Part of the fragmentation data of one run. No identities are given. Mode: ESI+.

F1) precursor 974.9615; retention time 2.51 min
• 974.9587	833
• 966.4388	26
• 660.2961	11
• 659.2881	711
• 657.3419	21
• 656.3317	31
• 655.3396	45
• 654.3312	187
• 642.3237	11
• 640.3134	83
• 639.3120	138
• 638.3095	189
• 637.3043	999
• 584.2445	13
• 583.2504	30
• 582.2470	40
• 581.2396	190
• 525.1826	19

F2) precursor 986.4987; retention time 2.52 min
• 986.4965	303
• 682.3605	999
• 676.2750	17
• 675.2516	21
• 661.2913	13
• 660.2940	39
• 659.2846	44
• 654.3415	125
• 654.3164	68
• 637.3014	807
• 581.2448	153
• 525.1837	28

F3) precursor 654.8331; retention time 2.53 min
• 654.8320	14
• 638.3123	160
• 637.3043	999
• 582.2467	58
• 581.2422	687
• 526.1849	13
• 525.1807	216
• 469.1187	45
• 393.0867	65
• 337.0243	71

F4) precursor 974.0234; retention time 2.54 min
• 657.3344	25
• 656.3376	122
• 655.3339	248
• 654.3319	216
• 640.3137	89
• 639.3133	461
• 638.3095	999
• 637.3059	821
• 584.2565	10
• 583.2498	75
• 582.2479	173
• 581.2434	192
• 527.1895	11
• 526.1844	35
• 525.1837	37
• 337.0232	13

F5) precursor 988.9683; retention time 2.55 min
• 988.9637	335
• 685.3633	79
• 684.3826	48
• 684.3671	16
• 683.3740	111
• 682.3639	808
• 682.3326	79
• 659.2885	999
• 639.3156	153
• 638.2943	23
• 637.3294	31
• 637.2978	209
• 581.2397	44

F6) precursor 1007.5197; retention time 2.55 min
• 1007.5169	220
• 998.3976	37
• 724.4069	760
• 719.2407	39
• 717.2654	24
• 695.3678	35
• 682.3663	15
• 659.2932	79
• 654.3342	355
• 638.3043	22
• 637.3052	999
• 581.2455	77
• 581.2222	32
• 525.1699	34
• 393.0725	23
• 88.1147	12

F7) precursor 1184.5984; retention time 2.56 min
• 1184.5974	447
• 654.3286	19
• 637.3064	43
• 548.3002	132
• 531.2746	999
• 411.1797	25
• 397.2032	45
• 307.1194	19
• 263.1273	13
• 119.0864	27

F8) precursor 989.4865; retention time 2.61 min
• 989.4796	972
• 683.3651	333
• 682.3652	673
• 660.2927	310
• 659.2889	999
• 657.1792	10
• 638.3142	64
• 637.3033	101
• 581.2485	24
• 353.2649	15

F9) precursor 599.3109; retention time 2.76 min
• 599.3084	904
• 539.3027	168
• 531.2849	555
• 531.2721	999
• 531.2532	185
• 307.1203	84
• 263.1307	351
• 133.1091	56
• 133.0635	111
• 119.0966	26
• 119.0835	131
• 69.0442	253

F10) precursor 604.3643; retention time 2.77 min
• 604.3615	999
• 531.2770	227
• 119.0848	74
• 74.1023	104
• 74.0953	84

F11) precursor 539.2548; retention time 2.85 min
• 539.2606	999
• 483.2107	48
• 483.1888	147
• 231.0750	128
• 175.0152	209
• 159.0810	360
• 144.0569	20
• 141.0674	19
• 133.0678	19
• 131.0865	9
• 131.0771	6
• 107.0508	72

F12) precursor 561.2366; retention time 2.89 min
• 561.4228	44
• 561.2410	999
• 561.1340	357
• 561.0366	73
• 560.9385	190

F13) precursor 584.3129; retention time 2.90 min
• 584.3158	906
• 539.2592	999
• 524.2513	70
• 522.0143	70
• 483.1938	286
• 373.1067	30
• 371.1029	59
• 253.1201	36
• 231.0698	23
• 175.0108	28
• 159.0806	176
• 131.0489	77

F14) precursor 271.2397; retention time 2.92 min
• 271.2392	999
• 229.1519	294
• 109.0999	101
• 88.1138	91
• 84.0475	44
• 59.0609	75

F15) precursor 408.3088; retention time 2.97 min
• 408.3054	999
• 406.2957	119
• 391.2735	29
• 362.3098	294
• 325.1959	27
• 266.1731	487
• 250.1760	802
• 248.1540	46
• 222.1860	121
• 221.1761	729
• 206.1503	233
• 192.1363	122
• 178.1313	59
• 167.0356	19
• 164.1071	75
• 150.0919	18
• 149.0263	424
• 84.0809	14
• 81.0180	184

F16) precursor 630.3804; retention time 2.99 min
• 630.3746	999
• 531.2827	249
• 531.2648	312
• 397.2061	17
• 307.1212	15
• 119.0868	101
• 100.1128	205

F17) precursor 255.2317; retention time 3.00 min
• 255.2289	999
• 237.2171	147
• 219.2207	47
• 213.1571	46
• 202.0967	45
• 197.1087	178
• 170.0809	41
• 126.0927	71
• 126.0135	71
• 59.0628	122

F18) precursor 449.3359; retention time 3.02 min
• 449.3350	999
• 432.3881	72
• 414.2858	70
• 389.0947	136
• 324.1125	62
• 128.9560	39
• 59.0632	349

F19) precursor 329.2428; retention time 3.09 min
• 329.2434	999
• 252.9955	98
• 250.9980	24
• 176.9866	52
• 174.9923	63
• 98.9841	102

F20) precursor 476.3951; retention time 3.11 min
• 476.3953	249
• 459.3730	295
• 459.2883	18
• 459.2460	18
• 441.3724	18
• 435.2100	27
• 309.2790	999
• 148.9929	12

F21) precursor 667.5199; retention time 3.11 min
• 667.5180	999
• 607.4987	185
• 607.4732	28
• 383.2504	42
• 323.2247	266
• 309.2089	268

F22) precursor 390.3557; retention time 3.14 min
• 390.3531	827
• 355.2854	239
• 349.0717	118
• 330.2458	999
• 313.2701	112
• 71.0887	27

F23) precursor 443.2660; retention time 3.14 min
• 443.2673	423
• 383.2777	324
• 383.2516	37
• 383.2361	224
• 323.2274	999
• 309.2137	427
• 309.1903	67

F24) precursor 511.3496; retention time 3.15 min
• 511.3517	999
• 451.2735	82
• 368.2844	111
• 184.0668	52
• 59.0639	144

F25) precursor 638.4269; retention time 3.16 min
• 638.4252	999
• 621.3202	35
• 621.2958	12
• 582.2490	55
• 582.2301	8
• 581.2530	23
• 581.2274	8
• 526.1826	31
• 526.1631	5
• 525.1746	16
• 393.0808	12
• 337.0189	24
• 59.0633	141

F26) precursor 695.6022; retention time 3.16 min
• 695.6014	237
• 635.5088	47
• 580.5353	392
• 411.2495	28
• 351.3085	999
• 350.3071	126
• 329.2492	25
• 329.2376	25
• 323.2177	17
• 59.0647	121

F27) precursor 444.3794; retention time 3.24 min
• 444.3775	999
• 427.3515	138
• 399.2644	95
• 384.2580	37
• 335.3018	17
• 324.2331	283
• 175.9174	38
• 132.1360	11
• 59.0645	249

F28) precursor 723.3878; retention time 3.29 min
• 705.3106	137
• 679.1765	270
• 663.5277	999
• 663.5019	133
• 663.4558	266
• 663.4391	133
• 663.2781	866
• 663.2159	133
• 663.1414	200
• 663.1050	200
• 661.1675	266
• 619.1915	129
• 619.1740	64
• 413.2593	105
• 349.2400	290
• 100.1127	129
• 59.0666	229

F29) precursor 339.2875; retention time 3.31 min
• 339.2859	999
• 276.1914	42
• 219.0172	93
• 159.0356	120
• 158.9967	232
• 102.1304	13
• 98.9793	25

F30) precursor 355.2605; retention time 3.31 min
• 355.2569	999
• 294.9840	159
• 199.0764	98
• 165.0660	30
• 102.0912	47
• 59.0667	18

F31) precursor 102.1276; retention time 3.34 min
• 102.1295	999
• 84.0831	9
• 74.0972	74
• 72.0847	30
• 61.0717	15
• 60.0839	154
• 60.0481	813
• 58.0781	10
• 58.0682	70
• 57.0775	10

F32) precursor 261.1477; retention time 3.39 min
• 201.0939	509
• 201.0603	424
• 200.9878	102
• 177.0584	191
• 159.9983	665
• 159.9661	181
• 159.0364	226
• 158.9832	136
• 157.0546	45
• 141.0058	291
• 139.9982	396
• 99.9808	724
• 98.9780	999
• 59.0651	55

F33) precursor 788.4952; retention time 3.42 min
• 753.1953	558
• 603.5511	999
• 184.0727	678
• 59.0640	78

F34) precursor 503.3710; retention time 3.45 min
• 120.0842	999

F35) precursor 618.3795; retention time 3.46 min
• 618.3765	999
• 145.0998	13
• 88.1125	131

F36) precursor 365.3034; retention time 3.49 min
• 365.3029	999
• 347.2848	17
• 323.2050	22
• 306.2304	21
• 305.0608	47
• 282.1791	10
• 282.1447	5
• 280.1769	26
• 263.1963	20
• 263.1482	20
• 258.9250	20
• 245.0633	14
• 244.9196	58
• 242.8984	14
• 223.1407	9
• 222.1614	9
• 222.0889	24
• 221.1433	14
• 203.0494	38
• 203.0442	20
• 198.9996	9
• 185.0405	12
• 180.0796	8
• 178.0982	16
• 157.0968	11
• 143.1165	11

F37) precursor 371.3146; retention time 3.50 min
• 371.3148	538
• 311.3058	215
• 310.9635	72
• 309.0289	366
• 267.0121	100
• 251.1043	64
• 199.1480	86
• 162.9294	26
• 129.0518	323
• 128.9515	40
• 88.1140	191
• 59.0635	999

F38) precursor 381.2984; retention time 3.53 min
• 381.2933	999
• 363.3219	164
• 337.0391	79
• 298.1633	185
• 280.1674	72
• 277.0025	36
• 276.9191	71
• 214.9858	262
• 172.9428	188
• 154.9375	312
• 134.0355	99

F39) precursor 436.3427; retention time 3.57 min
• 436.3425	999
• 419.3681	109
• 419.2388	17
• 391.2841	718
• 353.2158	21
• 279.1568	79
• 271.9703	14
• 261.1483	74
• 213.9337	8
• 167.0317	70
• 149.0227	539
• 121.0282	34
• 113.1305	44
• 81.0728	10
• 71.0914	13

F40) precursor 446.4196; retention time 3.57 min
• 428.3668	999
• 401.3476	26
• 383.3549	35
• 206.1335	12
• 205.1277	15
• 166.0909	27
• 165.0912	143
• 164.0816	45
• 121.0607	11
• 109.1028	16

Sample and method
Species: Homo sapiens
Treatment: vehicle control (untreated)
Material: white adipose tissue
Method: positive ion mode
Project: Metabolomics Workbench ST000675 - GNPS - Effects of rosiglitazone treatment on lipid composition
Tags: Metabolomics Workbench, ST000675, MS analysis
